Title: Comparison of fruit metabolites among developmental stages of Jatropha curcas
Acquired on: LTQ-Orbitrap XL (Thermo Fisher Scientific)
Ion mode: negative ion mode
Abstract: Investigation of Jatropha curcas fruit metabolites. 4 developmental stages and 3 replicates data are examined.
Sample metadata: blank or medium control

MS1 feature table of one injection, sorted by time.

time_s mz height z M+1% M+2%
2558 130.992 5.1e4 - - -
2558 277.144 4.9e4 - - -
2558 446.242 4.6e4 - - -
2558 577.148 4.6e4 - - -
2558 197.910 3.2e4 - - -
2558 387.256 2.9e4 - - -
2560 455.278 5.2e4 - - -
2560 577.228 5.2e4 - - -
2560 878.333 4.1e4 - - -
2560 577.328 4.0e4 - - -
2560 577.341 3.9e4 - - -
2562 577.198 5.8e4 - - -
2562 577.284 4.2e4 - - -
2564 577.414 5.8e4 - - -
2564 327.842 3.4e4 - - -
2566 257.212 5.2e4 - - -
2566 1137.656 4.2e4 - - -
2566 1064.699 2.9e4 - - -
2567 566.254 5.1e4 - - -
2567 700.209 4.4e4 - - -
2567 494.122 4.0e4 - - -
2567 525.104 3.8e4 - - -
2569 577.261 5.0e4 - - -
2569 391.251 4.6e4 - - -
2569 798.425 3.7e4 - - -
2569 1032.573 3.2e4 - - -
2571 1451.795 6.6e4 - - -
2571 441.262 4.7e4 - - -
2571 220.967 3.5e4 - - -
2573 796.472 3.6e4 - - -
2574 577.385 5.5e4 - - -
2574 1095.473 4.7e4 - - -
2576 471.264 5.3e4 - - -
2576 577.300 4.7e4 - - -
2576 1092.741 4.0e4 - - -
2576 553.250 3.3e4 - - -
2576 577.396 3.2e4 - - -
2576 752.569 3.1e4 - - -
2578 1041.605 4.4e4 - - -
2578 795.478 3.5e4 - - -
2578 243.196 3.1e4 - - -
2580 349.098 5.2e4 - - -
2581 351.101 4.9e4 - - -
2581 381.240 3.9e4 - - -
2583 831.593 6.1e4 - - -
2583 323.171 3.2e4 - - -
2583 406.262 3.2e4 - - -
2585 577.168 4.6e4 - - -
2585 943.312 4.0e4 - - -
2587 1042.608 4.4e4 - - -
2587 693.379 3.5e4 - - -
2587 382.262 2.9e4 - - -
2588 804.504 5.1e4 - - -
2588 661.389 4.6e4 - - -
2588 285.207 3.2e4 - - -
2590 423.251 4.9e4 - - -
2592 407.249 5.5e4 - - -
2592 230.986 4.7e4 - - -
2592 389.234 4.2e4 - - -
2592 705.424 3.3e4 - - -
2594 267.143 5.9e4 - - -
2594 321.173 4.5e4 - - -
2594 391.251 3.8e4 - - -
2594 507.189 3.8e4 - - -
2594 822.488 3.2e4 - - -
2594 243.196 3.0e4 - - -
2596 440.286 5.9e4 - - -
2596 570.102 5.7e4 - - -
2596 408.277 4.6e4 - - -
2596 397.253 4.3e4 - - -
2596 759.372 4.2e4 - - -
2596 406.262 3.9e4 - - -
2596 581.227 3.3e4 - - -
2596 579.212 3.0e4 - - -
2597 579.231 4.1e4 - - -
2597 577.324 3.8e4 - - -
2597 220.965 3.3e4 - - -
2597 188.734 2.9e4 - - -
2599 188.706 5.1e4 - - -
2599 552.257 4.8e4 - - -
2599 836.357 4.7e4 - - -
2601 198.958 4.0e4 - - -
2603 577.213 6.9e4 - - -
2603 738.506 5.8e4 - - -
2604 387.256 4.3e4 - - -
2604 411.097 3.7e4 - - -
2604 477.325 3.4e4 - - -
2606 1041.606 3.8e4 - - -
2606 709.097 3.8e4 - - -
2606 194.988 3.6e4 - - -
2606 348.109 3.1e4 - - -
2608 444.238 5.9e4 - - -
2608 267.143 5.2e4 - - -
2610 530.966 4.4e4 - - -
2610 679.338 3.0e4 - - -
2611 788.438 4.1e4 - - -
2611 715.221 4.0e4 - - -
2611 144.992 3.5e4 - - -
2611 523.330 2.9e4 - - -
2613 198.957 7.1e4 - - -
2613 577.113 5.2e4 - - -
2613 584.353 4.4e4 - - -
2613 964.505 4.2e4 - - -
2613 627.268 3.1e4 - - -
2615 753.418 4.1e4 - - -
2615 728.232 3.7e4 - - -
2615 565.340 3.4e4 - - -
2617 1041.636 3.6e4 - - -
2617 766.434 3.4e4 - - -
2617 197.905 3.0e4 - - -
2619 1246.416 3.6e4 - - -
2619 568.105 3.4e4 - - -
2619 280.982 3.2e4 - - -
2619 606.147 3.1e4 - - -
2619 327.839 3.0e4 - - -
2620 577.026 3.5e4 - - -
2622 521.257 7.0e4 - - -
2622 188.705 5.5e4 - - -
2622 822.489 3.1e4 - - -
2624 649.364 5.6e4 - - -
2624 513.301 4.9e4 - - -
2624 752.569 4.0e4 - - -
2624 697.293 3.7e4 - - -
2624 417.092 3.6e4 - - -
2626 441.262 4.2e4 - - -
2627 390.275 6.9e4 - - -
2629 577.315 4.6e4 - - -
2629 758.317 3.1e4 - - -
2631 576.973 3.5e4 - - -
2631 462.909 3.3e4 - - -
2631 446.235 3.2e4 - - -
2633 969.440 3.7e4 - - -
2634 892.314 4.2e4 - - -
2634 680.376 3.7e4 - - -
2636 1080.763 3.4e4 - - -
2638 565.340 6.7e4 - - -
2638 728.271 6.4e4 - - -
2638 681.333 3.4e4 - - -
2638 188.737 3.1e4 - - -
2640 423.251 5.6e4 - - -
2640 577.180 4.8e4 - - -
2640 577.094 3.6e4 - - -
2642 788.439 4.3e4 - - -
2642 1121.783 3.8e4 - - -
2642 577.290 3.6e4 - - -
2643 577.077 5.4e4 - - -
2643 968.439 3.9e4 - - -
2643 597.312 3.8e4 - - -
2645 455.278 6.3e4 - - -
2645 528.292 4.0e4 - - -
2647 397.254 4.6e4 - - -
2647 795.478 4.5e4 - - -
2647 927.296 3.5e4 - - -
2647 680.394 3.2e4 - - -
2647 791.630 2.9e4 - - -
2649 313.238 6.3e4 - - -
2649 759.371 5.2e4 - - -
2650 456.270 4.3e4 - - -
2650 298.156 3.1e4 - - -
2652 518.264 5.3e4 - - -
2652 651.467 4.6e4 - - -
2652 230.986 3.8e4 - - -
2652 304.099 3.2e4 - - -
2652 711.093 2.9e4 - - -
2654 417.092 5.2e4 - - -
2654 577.353 4.1e4 - - -
2654 577.318 3.6e4 - - -
2654 325.184 3.3e4 - - -
2654 527.100 2.9e4 - - -
2656 455.278 6.0e4 - - -
2656 552.257 5.4e4 - - -
2656 471.264 5.0e4 - - -
2656 796.471 3.2e4 - - -
2657 530.966 6.0e4 - - -
2657 1032.573 5.0e4 - - -
2657 576.971 3.8e4 3 116 -
2659 577.104 4.7e4 - - -
2659 327.844 3.2e4 - - -
2661 407.251 5.9e4 - - -
2661 351.101 5.7e4 - - -
2661 525.104 5.2e4 - - -
2661 831.593 5.1e4 - - -
2661 758.317 4.2e4 - - -
2661 1137.656 3.6e4 - - -
2661 627.269 3.5e4 - - -
2661 144.992 3.1e4 - - -
2663 577.118 3.5e4 - - -
2663 447.235 2.9e4 - - -
2664 706.354 4.8e4 - - -
2664 433.235 3.1e4 - - -
2666 705.570 5.9e4 - - -
2666 964.504 5.0e4 - - -
2666 1142.496 4.1e4 - - -
2666 878.332 4.0e4 - - -
2666 576.896 3.8e4 - - -
2668 408.277 4.6e4 - - -
2668 165.954 3.7e4 - - -
2670 1153.774 5.7e4 - - -
2670 564.239 4.5e4 - - -
2670 751.539 3.3e4 - - -
